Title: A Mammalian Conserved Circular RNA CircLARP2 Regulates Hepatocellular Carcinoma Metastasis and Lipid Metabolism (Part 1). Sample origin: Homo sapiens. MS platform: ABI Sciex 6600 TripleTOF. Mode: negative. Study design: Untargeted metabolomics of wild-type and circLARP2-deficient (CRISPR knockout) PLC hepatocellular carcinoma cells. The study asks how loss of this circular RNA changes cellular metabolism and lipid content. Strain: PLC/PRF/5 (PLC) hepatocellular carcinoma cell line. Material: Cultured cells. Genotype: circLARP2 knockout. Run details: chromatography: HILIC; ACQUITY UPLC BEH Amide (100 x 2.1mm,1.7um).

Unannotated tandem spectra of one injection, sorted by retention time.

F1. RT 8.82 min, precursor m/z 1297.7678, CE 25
mz[1049.448]=100;mz[744.729]=94
mz[727.192]=93;mz[302.016]=85
mz[226.202]=83

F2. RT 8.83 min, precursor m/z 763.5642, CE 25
mz[703.538]=100;mz[268.237]=7
mz[267.234]=10;mz[254.222]=22
mz[253.218]=35;mz[242.222]=9
mz[241.218]=16;mz[227.202]=5
mz[168.043]=34;mz[78.958]=9

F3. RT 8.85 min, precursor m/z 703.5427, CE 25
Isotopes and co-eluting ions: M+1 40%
mz[703.540]=100;mz[268.237]=8
mz[267.234]=12;mz[256.237]=3
mz[255.234]=5;mz[254.221]=34
mz[253.218]=51;mz[242.221]=19
mz[241.218]=29;mz[240.206]=4
mz[239.203]=7;mz[228.205]=5
mz[227.202]=9;mz[168.043]=79
mz[78.958]=24

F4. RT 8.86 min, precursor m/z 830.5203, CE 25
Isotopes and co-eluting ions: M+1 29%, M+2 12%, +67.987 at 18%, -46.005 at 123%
mz[303.233]=6;mz[253.219]=4
mz[112.985]=100

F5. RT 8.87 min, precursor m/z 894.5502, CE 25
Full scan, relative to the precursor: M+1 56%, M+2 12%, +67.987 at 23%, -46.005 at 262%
mz[371.261]=7;mz[317.354]=5
mz[301.951]=9;mz[255.234]=6
mz[174.956]=11;mz[151.189]=5
mz[112.985]=100;mz[99.029]=4
mz[79.010]=5;mz[77.023]=4

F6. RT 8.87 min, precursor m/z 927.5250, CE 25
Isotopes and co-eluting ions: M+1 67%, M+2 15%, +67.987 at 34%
mz[912.263]=6;mz[859.538]=100
mz[281.251]=13;mz[279.234]=16
mz[255.234]=7;mz[241.013]=22
mz[223.002]=6;mz[152.995]=7

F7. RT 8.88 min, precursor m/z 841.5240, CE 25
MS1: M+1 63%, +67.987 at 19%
mz[773.536]=30;mz[281.249]=100

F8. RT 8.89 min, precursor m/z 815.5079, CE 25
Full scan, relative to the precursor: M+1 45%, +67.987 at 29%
mz[815.513]=9;mz[747.519]=81
mz[477.548]=9;mz[469.253]=11
mz[424.064]=10;mz[330.214]=8
mz[281.249]=100;mz[255.234]=92
mz[152.996]=14;mz[112.985]=18

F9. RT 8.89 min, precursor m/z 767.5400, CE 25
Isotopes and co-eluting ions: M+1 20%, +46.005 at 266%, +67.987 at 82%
mz[767.545]=67;mz[532.196]=5
mz[376.233]=7;mz[375.236]=6
mz[306.254]=46;mz[305.250]=63
mz[282.252]=54;mz[281.250]=81
mz[280.238]=52;mz[279.233]=71
mz[278.222]=72;mz[277.218]=100
mz[254.222]=27;mz[253.218]=38
mz[224.071]=5;mz[168.043]=10
mz[78.958]=9

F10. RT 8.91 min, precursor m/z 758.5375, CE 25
mz[698.523]=30;mz[671.469]=73
mz[604.983]=6;mz[466.485]=6
mz[462.298]=6;mz[435.252]=6
mz[417.297]=5;mz[417.246]=30
mz[415.228]=9;mz[409.238]=13
mz[391.228]=32;mz[389.214]=14
mz[301.959]=10;mz[283.267]=8
mz[281.250]=73;mz[279.233]=27
mz[255.234]=50;mz[253.218]=100
mz[251.203]=25;mz[249.186]=11
mz[227.204]=6;mz[197.995]=5
mz[164.975]=6;mz[152.996]=56
mz[78.958]=28

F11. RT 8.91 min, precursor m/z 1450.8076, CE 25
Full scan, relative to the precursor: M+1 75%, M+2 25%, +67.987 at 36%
mz[967.601]=35;mz[957.371]=43
mz[890.247]=38;mz[785.175]=43
mz[519.754]=37;mz[419.003]=40
mz[342.712]=39;mz[290.090]=100
mz[217.857]=49;mz[124.094]=33
mz[119.052]=31

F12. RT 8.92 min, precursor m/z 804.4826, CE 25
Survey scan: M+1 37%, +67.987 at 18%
mz[744.555]=11;mz[736.496]=39
mz[686.441]=4;mz[452.281]=11
mz[303.235]=10;mz[301.218]=100
mz[301.180]=6;mz[281.249]=20
mz[257.229]=18;mz[255.233]=58
mz[140.012]=5
